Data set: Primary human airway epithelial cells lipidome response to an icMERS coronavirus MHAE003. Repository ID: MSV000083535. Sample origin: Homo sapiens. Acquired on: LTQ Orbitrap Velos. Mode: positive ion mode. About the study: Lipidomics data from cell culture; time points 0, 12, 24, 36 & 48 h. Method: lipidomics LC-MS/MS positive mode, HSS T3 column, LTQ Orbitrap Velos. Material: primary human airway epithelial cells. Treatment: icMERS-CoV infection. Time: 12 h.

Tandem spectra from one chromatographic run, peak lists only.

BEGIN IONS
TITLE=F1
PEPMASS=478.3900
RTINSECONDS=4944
419.8511 100
360.8377 49
322.9134 34
418.8544 23
304.9029 16
263.9003 14
281.9120 8
102.1274 6
437.8617 4
359.8416 4
167.9933 4
107.9662 3
109.1009 3
378.8442 3
END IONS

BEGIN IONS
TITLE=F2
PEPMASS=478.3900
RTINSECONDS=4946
461.5128 100
418.3850 52
420.3672 42
419.3460 37
393.2929 29
443.4572 24
421.2786 22
394.3120 19
404.4703 17
405.7530 15
360.7442 12
357.4042 11
435.3775 11
442.7766 11
END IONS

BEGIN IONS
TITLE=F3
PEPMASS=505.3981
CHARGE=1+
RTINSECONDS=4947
487.5474 100
445.7022 31
447.5180 24
497.3098 19
421.2617 9
393.7892 9
461.4055 9
469.4547 8
419.7171 7
283.3125 7
463.7425 7
343.3851 7
281.2620 5
417.1816 5
END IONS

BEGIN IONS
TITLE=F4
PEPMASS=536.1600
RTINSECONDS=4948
476.8692 100
299.0611 90
281.0506 51
415.0357 50
417.8563 44
149.0446 37
320.9185 15
359.0276 15
167.0551 15
451.8619 10
344.9753 10
434.8590 10
503.1067 9
223.0628 8
END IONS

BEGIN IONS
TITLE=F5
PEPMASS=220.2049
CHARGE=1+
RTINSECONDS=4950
164.1736 100
179.2145 42
161.1431 37
192.1920 36
184.2155 34
149.1873 25
205.2122 19
111.1454 17
94.1081 15
177.2192 13
183.0649 13
174.1714 9
159.0901 8
211.9572 5
END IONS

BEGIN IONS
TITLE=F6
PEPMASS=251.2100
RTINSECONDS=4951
154.2038 100
233.2761 29
139.1700 8
154.9750 4
175.2036 4
223.2391 3
181.1539 2
END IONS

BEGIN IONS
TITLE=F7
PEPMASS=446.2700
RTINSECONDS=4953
430.3088 100
429.4999 53
428.3480 23
388.2884 22
386.2221 12
361.3065 11
342.3028 8
330.3525 6
411.4945 5
438.2482 5
387.3027 5
383.4087 5
410.4618 5
389.3391 4
END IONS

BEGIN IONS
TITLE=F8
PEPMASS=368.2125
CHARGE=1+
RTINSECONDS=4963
351.3668 100
333.4068 35
283.3315 31
352.0361 21
200.1024 14
325.3392 13
241.2962 13
324.3330 9
328.1379 9
251.9547 9
327.3538 7
199.1967 7
334.3350 6
END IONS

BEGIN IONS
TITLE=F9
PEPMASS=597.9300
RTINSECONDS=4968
579.7820 100
580.7269 86
581.6499 68
539.5231 45
513.3827 41
537.6726 39
538.4705 20
540.5173 19
479.5253 17
572.9523 14
555.6364 14
452.4750 11
565.2107 11
518.7622 11
END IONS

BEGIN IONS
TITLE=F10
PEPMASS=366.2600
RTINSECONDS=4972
154.1192 100
348.2152 60
266.9890 41
97.1006 39
268.2995 29
107.9663 27
347.9201 27
225.9285 27
235.1298 26
261.3175 25
108.0049 24
114.9016 23
134.0443 21
END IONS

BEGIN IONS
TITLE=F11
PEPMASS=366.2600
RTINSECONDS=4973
348.3860 100
349.4310 42
308.3555 20
281.2192 19
324.3290 15
330.3394 15
321.0175 14
282.1306 10
307.2561 10
254.2889 10
309.3370 9
324.9477 7
305.1287 6
323.3757 6
END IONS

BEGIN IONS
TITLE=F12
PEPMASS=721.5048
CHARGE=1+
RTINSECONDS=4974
703.9211 100
184.1225 77
661.2307 70
703.0142 53
597.7584 44
704.9358 44
595.6567 42
623.7626 29
663.6389 26
636.3010 25
662.0386 23
686.7258 23
678.8729 22
637.2244 19
END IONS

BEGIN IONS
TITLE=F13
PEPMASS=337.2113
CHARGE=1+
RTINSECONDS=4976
319.3431 100
320.3941 39
277.3424 33
179.0414 14
291.3259 11
169.1898 9
161.7974 6
280.3400 6
253.1885 6
293.3270 6
273.3343 5
235.1928 4
235.9611 4
195.2521 4
END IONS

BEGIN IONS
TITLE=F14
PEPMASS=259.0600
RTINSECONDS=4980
241.2979 100
185.2334 87
229.2642 69
217.1931 45
242.2152 38
216.2725 24
203.2354 20
159.1887 20
123.1474 13
214.7498 13
195.0937 13
144.1244 10
189.2330 9
141.1411 9
END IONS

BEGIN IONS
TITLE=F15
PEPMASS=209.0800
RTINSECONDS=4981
149.1047 100
167.1959 52
135.9583 4
167.9972 4
124.1269 3
END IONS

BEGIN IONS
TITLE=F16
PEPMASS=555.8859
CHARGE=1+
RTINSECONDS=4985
297.3339 100
298.3376 71
133.0854 66
537.6093 64
255.2366 61
299.3362 56
296.3355 45
91.0539 41
334.3604 35
113.1158 35
190.0949 31
512.2476 31
257.7365 31
163.9662 30
END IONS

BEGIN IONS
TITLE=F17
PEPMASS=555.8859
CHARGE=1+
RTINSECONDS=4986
539.6313 100
538.6141 88
537.6082 72
471.4517 28
497.5804 21
495.5220 19
496.4850 18
470.4141 14
520.6786 13
513.6604 11
512.5116 10
371.4186 10
498.5424 10
381.4351 10
END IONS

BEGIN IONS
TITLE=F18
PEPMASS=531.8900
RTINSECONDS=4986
105.0003 100
472.8759 17
156.1379 15
345.2105 9
97.1009 8
490.8844 7
385.1805 6
123.0102 5
111.1169 4
357.1453 4
333.6587 4
260.7341 3
155.8238 3
357.7625 3
END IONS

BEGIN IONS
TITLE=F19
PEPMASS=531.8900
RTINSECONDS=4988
513.5852 100
345.4276 72
514.5769 52
515.6065 36
471.7166 19
488.4539 16
273.2463 14
487.7259 12
485.3409 11
486.4740 10
255.2322 10
489.3834 9
475.8014 8
372.4036 7
END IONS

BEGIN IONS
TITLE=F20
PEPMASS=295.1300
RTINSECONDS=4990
181.2299 100
235.2682 55
182.1841 35
220.2178 30
239.2680 25
236.2759 24
267.3214 21
198.2387 21
249.2779 18
221.2381 15
253.2979 13
137.1181 9
217.2216 7
101.0932 6
END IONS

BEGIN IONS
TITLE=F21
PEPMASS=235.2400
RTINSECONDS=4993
138.1675 100
193.1759 68
178.2143 62
165.1077 11
176.1602 11
179.0828 9
163.1966 7
189.1856 6
194.1319 5
119.1095 5
199.2448 3
138.8890 2
180.1992 2
105.0985 2
END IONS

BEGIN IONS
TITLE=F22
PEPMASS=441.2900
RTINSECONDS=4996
423.4359 100
381.4167 47
424.4092 33
315.2116 27
357.2879 27
383.3431 17
422.7027 16
356.2631 16
269.2826 16
385.3812 13
185.1737 12
382.3139 11
367.3870 11
323.3610 9
END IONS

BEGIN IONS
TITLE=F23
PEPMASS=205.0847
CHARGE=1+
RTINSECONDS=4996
163.0123 100
148.1117 87
188.1429 76
162.1278 71
205.0887 67
120.9658 59
187.1100 34
107.0849 34
121.1004 32
135.1168 31
149.1306 30
177.0152 30
197.0161 29
END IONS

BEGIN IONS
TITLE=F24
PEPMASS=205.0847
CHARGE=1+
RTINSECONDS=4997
163.1158 100
187.2196 50
149.9540 39
147.0768 37
188.1217 14
61.9198 7
144.0702 5
END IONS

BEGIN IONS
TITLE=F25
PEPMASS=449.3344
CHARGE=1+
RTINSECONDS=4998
179.0259 100
194.2401 54
374.1761 51
432.2664 46
159.1371 46
340.9499 43
332.0788 42
150.8757 40
END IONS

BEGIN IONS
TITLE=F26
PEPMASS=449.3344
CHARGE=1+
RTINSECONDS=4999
431.4841 100
432.4355 34
389.3450 22
391.4175 18
364.3394 12
365.4036 9
414.4295 8
407.4626 8
392.4796 7
433.3299 6
421.4984 6
361.3533 5
239.2038 5
309.2479 5
END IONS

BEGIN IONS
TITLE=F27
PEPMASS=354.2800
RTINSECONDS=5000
103.1130 100
175.1057 54
118.1567 39
337.3722 34
175.8017 7
294.2236 4
119.0379 2
END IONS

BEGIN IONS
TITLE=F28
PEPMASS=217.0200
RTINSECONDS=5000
217.0174 100
158.9471 6
155.0699 5
173.0806 4
157.9346 3
158.0118 2
98.9750 2
111.0438 2
112.0756 1
156.1016 1
175.9847 1
199.0958 1
175.1122 1
157.0965 1
END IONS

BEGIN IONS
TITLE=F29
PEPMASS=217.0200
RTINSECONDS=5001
157.1852 100
175.9776 46
198.7725 38
133.1298 11
174.2175 10
172.0670 9
115.0193 7
137.1818 5
180.1545 5
193.2165 5
117.1196 4
162.1495 4
176.8235 4
130.1687 4
END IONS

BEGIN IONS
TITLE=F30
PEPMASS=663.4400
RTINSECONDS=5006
495.2638 100
551.3267 55
439.2014 17
607.3889 12
END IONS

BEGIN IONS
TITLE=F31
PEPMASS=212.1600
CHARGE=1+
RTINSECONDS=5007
139.1753 100
152.0824 99
170.1082 46
128.9269 9
146.8771 6
149.1719 5
100.8937 5
204.1195 4
74.0294 4
191.9627 2
END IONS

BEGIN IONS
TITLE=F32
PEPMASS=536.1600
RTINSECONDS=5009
476.8688 100
299.0609 82
417.8558 46
415.0352 46
281.0503 45
149.0444 32
320.9182 16
359.0273 13
451.8612 13
167.0550 11
344.9747 10
358.8431 10
503.1054 9
322.9134 8
END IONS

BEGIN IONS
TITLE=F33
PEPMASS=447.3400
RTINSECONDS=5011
289.2824 100
141.1486 79
431.2566 39
307.2632 35
99.1346 18
430.3551 10
389.4132 10
235.2313 10
149.1939 9
387.3630 7
428.8988 5
403.4713 5
236.1535 4
388.2526 4
END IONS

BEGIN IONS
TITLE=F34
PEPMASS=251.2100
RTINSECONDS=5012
154.1408 100
233.2549 37
194.2173 21
234.2718 20
191.1516 13
193.2158 10
154.8392 8
209.2557 6
138.1133 5
223.2643 4
175.1745 4
169.1562 3
113.1548 3
151.1746 2
END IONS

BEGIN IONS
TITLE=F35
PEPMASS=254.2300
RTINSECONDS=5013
138.1796 100
212.1714 13
114.9556 5
169.1984 5
183.0458 4
158.0839 4
209.1903 4
175.9351 3
END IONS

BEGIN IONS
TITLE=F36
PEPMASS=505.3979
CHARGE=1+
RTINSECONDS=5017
488.5533 100
445.5200 86
496.9781 77
447.5026 60
420.4978 51
417.3580 49
461.5131 49
421.4034 41
469.5661 30
463.3745 23
387.2963 22
497.6671 22
435.4560 21
490.3780 18
END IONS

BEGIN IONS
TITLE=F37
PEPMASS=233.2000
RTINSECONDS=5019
173.0767 100
176.1953 60
205.2507 25
135.1178 13
149.1015 11
218.2190 8
111.1389 7
146.9725 5
186.2347 4
134.0129 4
148.0546 4
142.0989 4
169.1841 3
167.1631 3
END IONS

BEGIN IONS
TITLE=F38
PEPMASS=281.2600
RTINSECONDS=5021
182.2296 100
207.2635 83
245.2788 44
239.2516 36
221.2636 32
166.2039 30
205.1734 19
167.2155 15
225.2340 9
197.2491 9
211.1950 8
265.3009 8
236.9938 7
222.2406 7
END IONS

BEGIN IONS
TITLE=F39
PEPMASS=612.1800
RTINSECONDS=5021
357.0662 100
355.0687 58
356.0690 38
221.0834 21
299.0607 13
239.0938 13
417.0334 13
149.0444 12
285.0089 10
301.0574 9
223.0806 9
287.0059 8
402.9812 8
300.0612 6
END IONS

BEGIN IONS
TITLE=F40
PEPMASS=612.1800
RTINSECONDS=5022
357.1949 100
355.2043 54
356.1876 39
594.7581 16
579.3040 14
595.5380 13
593.6204 11
283.2416 8
551.9957 7
281.1498 7
527.5865 6
373.1951 6
221.1792 5
553.6541 4
END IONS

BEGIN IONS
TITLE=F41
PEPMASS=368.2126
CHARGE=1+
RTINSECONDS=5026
132.1027 100
308.3490 5
326.3077 4
333.3967 2
349.6714 2
END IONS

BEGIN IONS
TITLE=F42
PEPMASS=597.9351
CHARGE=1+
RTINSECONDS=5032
538.1933 100
580.6837 75
579.6135 72
581.6830 61
513.2944 46
537.4495 29
539.6483 23
540.5745 20
525.6359 16
567.6813 13
509.6930 12
553.7498 12
484.2234 10
438.6766 10
END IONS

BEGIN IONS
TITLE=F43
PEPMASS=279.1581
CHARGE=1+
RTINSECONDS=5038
205.0430 100
149.0554 18
205.8915 12
261.3212 2
END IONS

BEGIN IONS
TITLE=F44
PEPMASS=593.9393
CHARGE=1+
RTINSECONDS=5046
576.7352 100
575.6895 53
585.3478 52
533.9589 42
577.5722 25
536.5378 15
535.5088 15
509.3672 15
534.6631 14
400.2703 13
549.2939 9
459.3432 9
337.8609 8
420.1540 8
END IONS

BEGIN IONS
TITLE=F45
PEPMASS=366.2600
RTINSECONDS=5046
154.1196 100
268.2984 52
348.2137 33
281.1157 29
348.2487 26
152.1142 22
122.0528 21
344.3820 21
348.3130 19
169.9179 18
287.9384 18
281.2275 18
360.2906 18
170.8754 17
END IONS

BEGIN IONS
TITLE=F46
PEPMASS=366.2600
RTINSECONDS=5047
349.3881 100
306.3408 68
309.2594 30
281.0879 27
308.3658 24
334.6665 18
250.2760 18
323.4002 15
332.3311 13
278.3236 13
288.7099 13
212.9210 11
146.0201 11
335.4107 10
END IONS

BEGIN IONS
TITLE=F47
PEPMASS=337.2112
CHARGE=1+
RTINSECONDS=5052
320.3584 100
295.3520 74
278.3304 36
138.1190 24
183.1583 21
251.9499 21
179.2313 20
276.3435 20
180.0806 19
193.2176 18
182.2122 15
250.2394 15
123.1457 13
97.1319 13
END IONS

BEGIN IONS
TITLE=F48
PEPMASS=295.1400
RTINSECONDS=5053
277.3333 100
235.2682 17
182.1953 15
178.2162 6
279.0859 4
259.3230 4
153.1534 4
236.2655 4
185.1745 3
154.1526 3
98.0926 2
163.1401 2
END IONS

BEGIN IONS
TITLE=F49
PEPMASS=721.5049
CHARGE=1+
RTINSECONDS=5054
703.8398 100
661.5052 62
702.8818 60
184.1007 47
597.7720 41
704.8898 35
662.5562 34
636.2955 29
595.4975 27
663.6635 26
580.8685 25
606.7997 21
578.7017 20
677.0353 18
END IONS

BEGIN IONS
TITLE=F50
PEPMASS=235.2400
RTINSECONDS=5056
118.1288 100
138.1193 26
193.1189 16
217.2730 14
175.1886 6
218.2431 5
177.1826 3
152.1906 3
END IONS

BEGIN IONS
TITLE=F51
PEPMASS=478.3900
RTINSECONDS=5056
419.8513 100
322.9136 34
360.8377 28
418.8544 20
304.9031 16
359.8414 4
437.8598 3
102.1276 3
263.8992 3
478.3866 3
167.9931 3
107.9667 2
394.8418 2
109.1008 2
END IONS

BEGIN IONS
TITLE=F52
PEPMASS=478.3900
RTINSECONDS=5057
460.5385 100
461.4954 59
459.8232 40
393.1194 20
419.6973 15
394.0446 15
420.7130 12
442.7454 12
361.0380 12
436.6667 11
415.1759 10
470.0355 8
372.2673 7
336.1384 7
END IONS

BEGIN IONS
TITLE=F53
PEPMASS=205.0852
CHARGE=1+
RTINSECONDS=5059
149.1539 100
188.2058 12
103.1183 11
164.1517 10
109.1505 6
121.1057 4
182.1441 2
61.9184 2
113.0299 2
END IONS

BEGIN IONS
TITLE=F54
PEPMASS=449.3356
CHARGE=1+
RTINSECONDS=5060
431.4941 100
432.2934 29
391.4480 24
389.4407 20
364.2081 17
433.3165 16
405.3513 7
365.2694 6
411.1797 5
421.4413 5
181.0955 5
227.1711 4
280.3067 4
345.1318 4
END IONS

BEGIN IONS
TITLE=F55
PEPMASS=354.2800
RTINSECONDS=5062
103.1060 100
175.1578 65
337.3814 38
118.1472 38
296.3073 2
294.3023 2
END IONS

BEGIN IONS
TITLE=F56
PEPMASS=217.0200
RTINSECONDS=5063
174.1744 100
176.1768 90
155.1562 72
158.0841 70
200.1600 35
143.0466 32
176.8751 24
147.1678 19
127.9854 15
132.8918 14
183.0883 14
130.0306 11
131.8962 10
126.0101 10
END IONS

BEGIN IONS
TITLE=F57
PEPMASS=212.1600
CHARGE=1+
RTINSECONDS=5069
140.1623 100
195.2392 55
152.1886 22
138.1744 13
113.1438 11
127.0721 9
141.1254 9
108.1495 6
129.8858 6
165.0628 5
137.1784 3
166.0927 3
156.1567 2
END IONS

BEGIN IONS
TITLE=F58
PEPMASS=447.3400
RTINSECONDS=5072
289.2668 100
431.2665 60
307.3143 48
429.4939 45
387.2833 19
389.3554 17
235.1324 14
362.1341 9
403.2969 8
388.3826 7
149.0622 5
405.4471 5
411.4390 5
305.9821 4
END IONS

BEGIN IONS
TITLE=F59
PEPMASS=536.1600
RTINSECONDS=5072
299.0609 100
476.8688 84
415.0351 56
281.0503 56
149.0444 36
417.8559 34
359.0270 15
167.0550 14
344.9753 13
320.9186 12
503.1049 11
223.0629 9
221.0833 9
451.8607 8
END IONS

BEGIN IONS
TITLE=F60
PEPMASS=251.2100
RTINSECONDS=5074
154.1997 100
233.2816 32
234.2673 21
194.1961 19
191.2312 14
139.1753 11
209.2393 7
138.1448 6
167.1616 3
132.1300 2
END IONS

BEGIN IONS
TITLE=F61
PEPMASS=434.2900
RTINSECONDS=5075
416.4424 100
417.4317 75
323.1183 35
376.2770 30
320.9710 29
349.1793 25
374.2689 24
335.2563 20
318.2000 17
322.3566 15
325.0999 13
304.3423 12
149.0680 11
127.0855 10
END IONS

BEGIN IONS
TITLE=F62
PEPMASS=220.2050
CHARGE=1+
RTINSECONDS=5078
202.2347 100
203.1643 67
160.1126 62
185.1154 41
193.1564 24
149.9874 15
161.1834 14
146.1105 13
126.1196 12
164.9897 12
153.9376 9
204.0337 8
121.0944 8
108.1201 6
END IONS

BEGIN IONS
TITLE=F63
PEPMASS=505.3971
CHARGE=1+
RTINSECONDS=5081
487.5431 100
447.4433 30
445.3695 27
488.5817 19
497.1136 17
227.1913 12
417.3729 10
443.3887 10
461.4219 10
419.6831 9
403.4781 9
470.2623 8
343.3168 8
387.3780 8
END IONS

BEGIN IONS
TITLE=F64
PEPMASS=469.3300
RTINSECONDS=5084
452.5372 100
385.3358 36
411.3921 32
329.3890 30
427.4267 23
410.4583 22
412.3086 18
450.6717 17
426.4514 13
408.9370 12
433.4026 12
129.0700 12
407.4732 12
352.3899 11
END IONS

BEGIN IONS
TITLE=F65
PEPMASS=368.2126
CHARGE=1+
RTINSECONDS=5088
308.2660 100
310.2259 51
309.1104 44
311.3189 28
326.3922 27
287.2092 22
305.3466 18
338.4193 16
266.3329 14
324.2973 14
325.2328 11
286.1688 10
251.1024 10
238.2654 10
END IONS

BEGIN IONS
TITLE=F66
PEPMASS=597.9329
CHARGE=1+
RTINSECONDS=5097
581.6078 100
580.5869 93
579.7025 71
513.3488 49
537.6364 40
540.4709 32
538.6029 24
509.3354 18
552.7628 17
512.3486 16
539.5608 15
424.4316 12
562.8032 11
499.5578 11
END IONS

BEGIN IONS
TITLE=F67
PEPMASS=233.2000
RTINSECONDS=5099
173.1495 100
218.0814 30
174.1341 25
191.9951 15
134.0661 11
149.8355 9
161.1777 7
157.1919 6
105.9708 5
65.0671 4
186.1867 4
148.1372 3
136.9386 3
138.1093 3
END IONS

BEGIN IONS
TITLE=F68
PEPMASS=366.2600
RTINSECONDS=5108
348.3926 100
349.3617 65
306.3201 45
308.3569 30
309.3216 26
307.2711 20
324.3304 13
310.2719 10
282.3304 10
322.2947 7
326.1899 7
296.3030 7
181.1844 7
330.3495 7
END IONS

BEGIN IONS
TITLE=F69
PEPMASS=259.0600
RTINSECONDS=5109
185.2074 100
202.2203 18
201.2379 17
231.2250 12
216.9259 10
163.0440 8
213.1351 8
186.0750 8
144.1772 7
180.9711 6
217.8197 5
129.1643 5
214.0311 5
215.1022 4
END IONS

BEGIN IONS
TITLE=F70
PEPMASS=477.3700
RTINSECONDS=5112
460.5081 100
419.4109 42
458.7260 30
392.1356 21
393.3003 20
433.4498 15
418.5071 15
435.4752 12
421.4813 11
416.9465 9
420.3905 9
461.4768 9
434.2788 7
442.3631 7
END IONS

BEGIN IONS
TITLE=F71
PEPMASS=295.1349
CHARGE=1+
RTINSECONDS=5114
238.2988 100
277.3281 74
140.1634 15
239.2020 9
253.2233 8
197.2444 8
155.1208 4
212.1661 3
156.1378 3
153.1281 2
205.2513 2
199.0109 2
END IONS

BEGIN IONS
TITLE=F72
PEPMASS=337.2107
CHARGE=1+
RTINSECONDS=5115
320.3326 100
249.2400 63
291.2229 43
97.1336 40
293.3485 38
295.3481 37
253.1073 30
139.1083 23
123.1586 16
140.1691 12
296.2063 11
251.1689 11
133.1148 8
END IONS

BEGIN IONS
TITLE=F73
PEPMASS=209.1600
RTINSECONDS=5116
191.1101 100
149.0642 63
167.0733 34
152.1695 22
192.1637 6
153.0471 6
151.1662 5
163.1881 4
167.9345 3
113.1158 3
166.1885 3
END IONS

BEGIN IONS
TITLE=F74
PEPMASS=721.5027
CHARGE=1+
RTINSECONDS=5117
703.7764 100
184.2195 45
661.4388 44
595.5086 44
704.7040 39
702.9449 31
636.4861 28
660.5063 26
580.7496 24
679.3027 18
678.2139 18
662.3407 18
597.7565 17
617.3834 17
END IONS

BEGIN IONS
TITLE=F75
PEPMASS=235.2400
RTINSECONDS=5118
138.1534 100
193.1947 60
217.2586 46
153.1924 23
192.2164 13
218.2314 12
194.0866 6
161.1436 5
135.1034 4
94.1307 3
119.1220 3
163.0674 3
121.1435 3
133.1146 3
END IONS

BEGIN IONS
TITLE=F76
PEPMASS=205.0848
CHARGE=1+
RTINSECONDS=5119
149.1312 100
163.0388 78
163.9858 17
104.1422 10
144.1043 9
169.2035 7
194.8796 3
200.7909 3
146.9600 3
177.2227 3
167.2044 3
116.9315 2
END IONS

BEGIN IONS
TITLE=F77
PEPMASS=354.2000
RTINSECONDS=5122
175.1453 100
337.4196 74
175.9180 5
319.3988 2
309.8072 2
END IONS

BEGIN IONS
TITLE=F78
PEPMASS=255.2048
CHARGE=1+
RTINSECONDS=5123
195.2478 100
237.2975 85
197.2545 31
238.2450 18
140.1378 13
209.1981 9
198.2528 7
156.1988 7
141.0814 5
182.2101 5
153.1583 3
152.1647 3
157.1758 3
151.1696 2
END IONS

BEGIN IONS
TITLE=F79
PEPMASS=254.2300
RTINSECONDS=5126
138.1394 100
139.1799 74
152.0589 60
194.1112 58
154.1939 36
153.1299 36
212.2363 33
195.2343 30
179.2166 28
211.2686 21
141.1280 18
183.1249 14
226.1815 11
169.1681 8
END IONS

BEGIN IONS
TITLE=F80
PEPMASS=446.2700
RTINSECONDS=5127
430.2716 100
428.5246 29
429.3905 28
386.2408 25
388.3006 15
361.2750 12
387.2760 7
431.3283 7
361.9719 6
342.3230 4
327.8183 4
313.3571 4
303.2163 4
357.1581 3
END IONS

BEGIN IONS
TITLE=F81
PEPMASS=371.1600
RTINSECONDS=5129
371.1615 100
195.0355 55
116.9676 14
352.3924 12
310.9963 4
268.9487 4
353.3974 3
240.0560 2
104.9914 2
329.0029 2
254.0732 1
END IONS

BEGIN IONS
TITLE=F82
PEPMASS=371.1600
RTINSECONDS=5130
353.4230 100
259.2904 58
329.1733 46
355.3390 42
313.2995 26
311.3578 22
129.1355 20
195.1469 11
283.3049 10
286.2022 8
245.2756 8
312.3674 8
289.0271 6
327.1979 6
END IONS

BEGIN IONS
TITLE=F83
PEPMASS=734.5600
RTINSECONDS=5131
184.1501 100
717.8306 42
716.8140 41
674.9812 19
715.9895 17
673.8424 16
649.5377 16
185.1667 13
676.7395 12
689.1127 11
675.9885 10
691.9148 7
603.4827 7
677.5217 6
END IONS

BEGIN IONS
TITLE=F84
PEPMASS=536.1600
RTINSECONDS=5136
476.8694 100
299.0612 85
415.0356 46
281.0506 46
417.8562 36
149.0446 35
320.9186 13
451.8611 13
359.0276 12
167.0551 12
344.9754 11
503.1065 9
322.9134 8
302.9077 8
END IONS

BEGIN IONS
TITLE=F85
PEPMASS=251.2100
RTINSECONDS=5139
233.2819 100
194.2257 71
179.2115 54
124.1406 39
234.2496 38
193.2223 27
194.8545 12
209.2196 11
140.1109 5
142.1099 5
168.1531 4
112.1343 4
235.1582 3
176.0402 3
END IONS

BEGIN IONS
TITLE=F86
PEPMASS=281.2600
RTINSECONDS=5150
207.2198 100
239.2005 31
167.1875 27
223.2404 25
205.0811 23
169.2031 15
208.2053 10
150.0008 10
249.3067 10
193.1562 9
149.0864 9
155.1000 9
194.1963 8
135.1362 7
END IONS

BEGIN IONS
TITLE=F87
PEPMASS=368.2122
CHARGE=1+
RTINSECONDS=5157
132.1553 100
END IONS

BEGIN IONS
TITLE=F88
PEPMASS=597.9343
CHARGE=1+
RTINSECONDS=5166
580.6703 100
581.6432 84
579.7750 72
537.7662 48
513.4213 42
539.6061 28
540.4501 20
538.6112 20
554.6182 15
502.3478 11
455.1924 11
233.2822 11
451.8208 11
562.4235 10
END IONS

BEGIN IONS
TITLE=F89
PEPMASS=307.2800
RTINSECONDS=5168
235.2709 100
289.3235 40
138.1756 33
178.0975 27
210.1317 10
178.8604 6
191.1530 5
236.1465 5
265.3089 5
205.2125 4
210.8076 3
166.1588 3
212.0021 3
END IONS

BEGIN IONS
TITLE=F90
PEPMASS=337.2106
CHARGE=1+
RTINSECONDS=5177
277.3439 100
279.2825 80
253.2582 21
180.9389 18
267.7645 17
184.2282 14
309.3471 13
245.2259 12
308.2777 11
171.2227 10
207.2149 10
250.2013 9
169.2159 9
127.1375 9
END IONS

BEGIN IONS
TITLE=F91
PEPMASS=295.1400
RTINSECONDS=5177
195.2217 100
183.2360 41
139.1083 24
251.2634 21
239.0968 20
156.2050 19
211.2643 19
279.7173 18
155.1723 17
125.1600 17
233.2801 16
259.2798 14
209.2336 14
126.1525 12
END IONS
